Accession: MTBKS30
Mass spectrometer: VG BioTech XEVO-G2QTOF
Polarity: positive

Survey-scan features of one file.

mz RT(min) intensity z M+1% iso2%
111.984 3.61 2.0e2 - - -
141.053 3.61 1.5e2 - - -
186.951 3.62 1.2e2 - - -
188.958 3.62 1.1e2 - - -
319.039 3.62 1.9e2 - - -
384.231 3.62 1.6e2 - - -
225.147 3.62 1.2e2 - - -
117.089 3.63 1.3e2 - - -
511.096 3.63 1.2e2 - - -
184.984 3.63 1.8e2 - - -
112.014 3.64 1.3e2 - - -
163.041 3.64 2.8e2 - - -
177.111 3.64 2.4e2 - - -
117.091 3.64 1.8e2 - - -
99.082 3.64 1.4e2 - - -
96.962 3.64 1.1e2 - - -
378.125 3.64 1.8e2 - - -
361.140 3.64 1.7e2 - - -
348.052 3.64 1.6e2 - - -
186.957 3.65 3.1e2 - - -
171.991 3.66 2.5e2 - - -
356.195 3.66 1.6e2 - - -
202.954 3.66 1.4e2 - - -
144.081 3.66 1.2e2 - - -
187.041 3.66 1.1e2 - - -
384.217 3.66 2.3e2 - - -
343.086 3.66 1.4e2 - - -
98.985 3.66 1.1e2 - - -
163.038 3.66 3.1e2 - - -
356.185 3.66 1.7e2 - - -
154.993 3.66 1.1e2 - - -
153.129 3.66 1.3e2 - - -
169.970 3.66 1.2e2 - - -
181.119 3.67 1.5e2 - - -
113.964 3.67 1.5e2 - - -
171.150 3.67 1.8e2 - - -
293.102 3.67 1.5e2 - - -
127.071 3.67 1.5e2 - - -
295.100 3.67 1.2e2 - - -
128.109 3.68 1.6e2 - - -
293.107 3.68 1.3e2 - - -
207.141 3.68 1.3e2 - - -
182.985 3.69 2.6e2 - - -
141.957 3.69 1.5e2 - - -
169.086 3.69 1.2e2 - - -
125.096 3.69 1.2e2 - - -
112.018 3.70 2.3e2 - - -
172.096 3.70 3.1e2 - - -
90.504 3.70 1.3e2 - - -
153.125 3.71 1.3e2 - - -
156.966 3.71 1.2e2 - - -
209.152 3.71 2.1e2 - - -
195.994 3.71 1.1e2 - - -
89.505 3.72 2.0e2 - - -
181.122 3.72 1.2e2 - - -
295.102 3.72 1.9e2 - - -
209.157 3.72 1.6e2 - - -
182.988 3.73 2.3e2 - - -
128.107 3.73 1.7e2 - - -
182.984 3.73 3.3e2 - - -
113.017 3.73 1.2e2 - - -
167.106 3.73 2.2e2 - - -
112.019 3.74 2.4e2 - - -
520.335 3.74 1.2e2 - - -
102.034 3.74 1.2e2 - - -
171.994 3.74 2.2e2 - - -
170.118 3.74 1.4e2 - - -
128.943 3.74 1.3e2 - - -
435.149 3.75 1.7e2 - - -
130.965 3.75 3.5e2 - - -
97.028 3.75 1.7e2 - - -
171.147 3.75 1.2e2 - - -
163.037 3.75 2.8e2 - - -
217.071 3.75 2.1e2 - - -
434.139 3.75 1.6e2 - - -
413.210 3.76 1.7e2 - - -
145.049 3.77 3.1e2 - - -
449.105 3.77 3.1e2 - - -
233.136 3.77 2.4e2 - - -
414.158 3.77 1.9e2 2 33 -
501.091 3.77 1.6e2 - - -
182.987 3.79 2.6e2 - - -
85.027 3.79 1.6e2 - - -
417.173 3.80 1.9e2 - - -
197.115 3.80 1.3e2 - - -
263.151 3.80 1.7e2 - - -
111.080 3.80 1.2e2 - - -
934.274 3.81 3.0e2 1 48 -
158.002 3.81 2.8e2 - - -
295.095 3.81 2.3e2 - - -
147.932 3.81 1.4e2 - - -
102.033 3.81 1.2e2 - - -
417.179 3.81 1.8e2 - - -
127.038 3.81 1.4e2 - - -
181.119 3.81 1.7e2 - - -
135.114 3.81 1.4e2 - - -
153.125 3.82 1.8e2 - - -
183.099 3.82 1.3e2 - - -
163.038 3.82 2.8e2 - - -
963.257 3.82 1.7e2 - - -
154.990 3.83 2.5e2 - - -
648.202 3.83 1.9e2 - - -
202.951 3.83 1.7e2 - - -
199.986 3.83 1.6e2 - - -
295.099 3.84 1.8e2 - - -
112.017 3.84 2.1e2 - - -
171.149 3.85 1.4e2 - - -
129.091 3.85 1.6e2 - - -
648.218 3.85 3.4e2 1 46 22
183.101 3.85 1.7e2 - - -
567.181 3.85 1.5e2 - - -
158.006 3.86 2.6e2 - - -
365.137 3.86 2.1e2 - - -
433.150 3.86 1.2e2 - - -
233.119 3.86 2.0e2 - - -
188.958 3.86 1.3e2 - - -
149.930 3.86 1.1e2 - - -
182.984 3.87 2.8e2 - - -
123.081 3.87 1.9e2 - - -
503.195 3.87 2.4e2 - - -
207.138 3.87 1.6e2 - - -
225.148 3.87 1.5e2 - - -
482.253 3.88 1.4e2 - - -
197.114 3.88 1.2e2 - - -
183.104 3.88 1.2e2 - - -
519.027 3.89 2.2e2 - - -
583.215 3.90 1.9e2 - - -
1274.219 3.90 1.6e2 1 56 -
665.083 3.90 1.3e2 - - -
302.040 3.90 1.3e2 - - -
301.033 3.91 3.4e2 - - -
345.570 3.91 2.1e2 - - -
158.001 3.91 1.4e2 - - -
370.243 3.93 2.3e2 - - -
163.039 3.93 2.1e2 - - -
649.129 3.93 1.4e2 - - -
363.148 3.96 1.9e2 - - -
199.988 3.98 1.4e2 - - -
112.017 3.98 2.8e2 - - -
503.205 3.98 1.3e2 - - -
113.963 3.98 1.3e2 - - -
251.182 3.99 2.2e2 - - -
202.954 3.99 1.3e2 - - -
102.030 3.99 1.2e2 - - -
167.107 3.99 1.2e2 - - -
311.124 3.99 1.2e2 - - -
251.174 3.99 2.6e2 - - -
503.192 3.99 2.0e2 - - -
171.994 3.99 1.8e2 - - -
158.004 3.99 1.7e2 - - -
156.965 3.99 1.4e2 - - -
301.106 3.99 1.2e2 - - -
171.148 3.99 1.2e2 - - -
181.124 4.00 1.3e2 - - -
141.090 4.00 2.0e2 - - -
183.099 4.00 2.1e2 - - -
181.119 4.00 1.4e2 - - -
98.984 4.01 1.7e2 - - -
202.953 4.01 1.2e2 - - -
147.932 4.02 1.4e2 - - -
158.001 4.02 2.1e2 - - -
219.100 4.02 1.8e2 - - -
612.165 4.02 1.5e2 - - -
184.987 4.02 1.4e2 - - -
371.145 4.02 1.4e2 - - -
777.257 4.02 1.4e2 - - -
129.125 4.03 1.5e2 - - -
186.956 4.03 3.2e2 - - -
371.153 4.03 1.8e2 - - -
183.102 4.03 1.6e2 - - -
303.052 4.03 3.1e2 - - -
163.041 4.03 2.4e2 - - -
158.004 4.04 1.4e2 - - -
812.355 4.04 1.2e2 - - -
154.989 4.04 2.0e2 - - -
225.148 4.04 1.8e2 - - -
182.984 4.05 3.1e2 - - -
149.928 4.05 1.2e2 - - -
141.090 4.05 1.8e2 - - -
777.256 4.06 1.5e2 - - -
90.505 4.06 1.4e2 - - -
130.008 4.06 1.2e2 - - -
96.960 4.06 1.1e2 - - -
184.984 4.06 1.2e2 - - -
169.978 4.06 3.6e2 - - -
611.152 4.06 3.0e2 - - -
163.038 4.06 2.1e2 - - -
171.147 4.06 1.2e2 - - -
167.107 4.06 1.2e2 - - -
116.069 4.06 1.2e2 - - -
463.330 4.06 2.4e2 - - -
190.956 4.06 1.6e2 - - -
148.061 4.06 1.5e2 - - -
183.190 4.06 1.3e2 - - -
303.053 4.07 2.6e2 - - -
465.101 4.07 2.4e2 - - -
154.992 4.07 2.1e2 - - -
201.116 4.07 1.4e2 - - -
223.134 4.07 1.2e2 - - -
303.043 4.07 2.0e2 - - -
